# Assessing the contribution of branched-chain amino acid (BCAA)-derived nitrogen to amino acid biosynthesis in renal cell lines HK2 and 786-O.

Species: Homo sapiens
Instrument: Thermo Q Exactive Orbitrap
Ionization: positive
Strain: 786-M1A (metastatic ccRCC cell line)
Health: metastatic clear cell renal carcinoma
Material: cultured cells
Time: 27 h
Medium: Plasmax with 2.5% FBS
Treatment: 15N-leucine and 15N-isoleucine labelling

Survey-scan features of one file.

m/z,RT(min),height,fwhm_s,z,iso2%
610.863,17.51,4.1e6,15,1,-
530.827,17.51,3.9e6,15,1,-
694.845,17.51,3.8e6,15,1,5
676.808,17.51,3.6e6,14,1,3
614.808,17.51,3.3e6,14,1,-
636.790,17.51,3.2e6,14,-,-
358.917,17.51,2.9e6,19,-,-
592.800,17.51,2.3e6,14,1,-
398.883,17.51,1.6e6,14,-,-
442.899,17.51,1.6e6,18,-,-
234.917,17.53,1.2e8,18,1,-
274.909,17.53,8.0e7,18,1,2
318.899,17.53,3.4e7,18,1,2
380.873,17.53,1.8e7,15,1,2
446.844,17.53,1.3e7,15,1,3
424.863,17.53,1.2e7,15,1,3
486.863,17.53,1.0e7,15,-,-
464.881,17.53,1.0e7,18,1,3
526.881,17.53,9.4e6,16,1,4
632.845,17.53,7.6e6,15,1,5
552.808,17.53,6.2e6,14,1,-
654.826,17.53,5.8e6,14,1,5
314.901,17.53,5.6e6,16,1,-
592.826,17.53,4.4e6,14,1,3
420.865,17.53,2.8e6,14,1,-
128.938,17.53,1.9e6,18,-,-
340.881,17.55,3.3e7,18,-,-
380.899,17.55,1.2e7,18,-,-
486.837,17.55,6.9e6,15,1,3
658.772,17.55,2.4e6,14,1,-
354.894,17.55,2.3e6,15,-,-
738.808,17.55,2.2e6,14,-,-
169.979,17.55,1.2e6,22,-,-
309.202,17.57,4.0e6,34,-,-
128.948,17.57,3.2e6,15,-,-
396.873,17.66,2.6e6,14,-,-
440.837,17.66,2.1e6,13,-,-
564.837,17.66,1.9e6,12,-,-
502.811,17.66,1.6e6,10,-,-
648.819,17.66,1.6e6,12,1,17
568.782,17.66,1.5e6,10,-,-
524.819,17.66,1.3e6,9,-,-
670.801,17.66,1.3e6,12,-,-
290.883,17.68,1.5e7,13,1,7
356.854,17.68,6.6e6,13,1,7
396.847,17.68,4.5e6,13,-,-
418.855,17.68,3.3e6,13,1,6
480.855,17.68,2.6e6,10,-,-
462.818,17.68,2.5e6,13,-,-
542.855,17.68,2.4e6,12,1,-
502.837,17.68,2.2e6,12,1,6
586.819,17.68,1.4e6,12,-,-
250.891,17.70,2.4e7,14,1,7
334.873,17.70,7.3e6,13,1,7
312.891,17.70,3.8e6,14,1,7
268.901,17.70,3.0e6,16,-,-
224.912,17.70,2.3e6,16,-,-
128.949,17.70,1.6e6,10,-,-
144.927,17.72,7.4e7,17,1,7
184.919,17.72,1.4e7,17,1,8
228.909,17.72,1.6e6,14,-,-
412.821,17.72,1.4e6,12,-,-
306.857,17.74,3.9e6,13,-,-
350.847,17.74,2.1e6,12,-,-
372.828,17.74,2.0e6,12,-,-
94.929,17.74,1.8e6,8,-,-
266.865,17.76,6.4e6,13,1,14
200.893,17.76,3.8e6,13,-,-
78.955,17.76,3.4e6,15,-,-
114.091,17.76,1.7e6,5,-,-
328.865,17.76,1.1e6,13,-,-
160.901,17.79,1.5e7,14,1,14
176.875,17.79,1.3e6,14,-,-
282.838,17.79,1.3e6,11,-,-
325.176,17.89,1.5e6,27,1,-
250.050,17.96,4.9e6,79,-,-
139.017,18.06,1.8e6,18,-,-
139.017,18.19,2.1e6,11,-,-
139.017,18.55,2.5e6,26,-,-
111.116,18.79,2.6e6,69,-,-
139.017,18.87,2.8e6,19,-,-
139.017,19.06,2.9e6,12,-,-
135.101,19.13,1.2e6,574,-,-
104.070,19.19,2.7e6,74,-,-
139.017,19.24,2.8e6,12,-,-
146.165,19.39,6.2e6,224,-,-
139.017,19.60,2.8e6,9,-,-
97.991,19.82,1.6e6,123,-,-
139.017,19.84,2.9e6,13,-,-
139.017,20.06,2.9e6,35,-,-
104.070,20.21,2.8e6,74,-,-
97.991,20.21,1.6e6,40,-,-
135.101,20.45,1.2e6,33,-,-
139.017,20.68,3.1e6,19,-,-
97.991,20.71,1.6e6,48,-,-
234.076,20.77,5.7e6,131,-,-
139.017,20.77,2.8e6,6,-,-
139.017,20.88,3.0e6,152,-,-
212.094,21.12,3.2e7,239,1,-
194.084,21.12,6.4e6,211,1,4
111.116,21.20,2.9e6,155,-,-
114.091,21.26,2.5e6,210,-,-
276.195,21.31,4.3e6,19,1,-
98.984,21.31,1.1e6,10,-,-
310.234,21.38,2.2e6,14,1,-
288.252,21.40,5.2e6,14,1,2
111.116,21.46,2.5e6,43,-,-
316.283,21.46,1.7e6,13,1,-
388.226,21.48,1.3e6,16,1,-
279.158,21.50,1.2e6,31,-,-
83.060,22.17,1.2e6,20,-,-
111.116,22.26,1.9e6,84,-,-
100.112,22.43,1.2e6,105,-,-
100.112,22.61,1.3e6,16,-,-
83.060,23.38,1.3e6,57,-,-
100.112,23.43,1.3e6,44,-,-
228.268,23.53,2.0e6,25,1,-
100.112,23.53,1.4e6,8,-,-
83.060,23.75,1.5e6,39,-,-
100.112,24.63,1.7e6,66,-,-
83.060,24.66,1.9e6,35,-,-
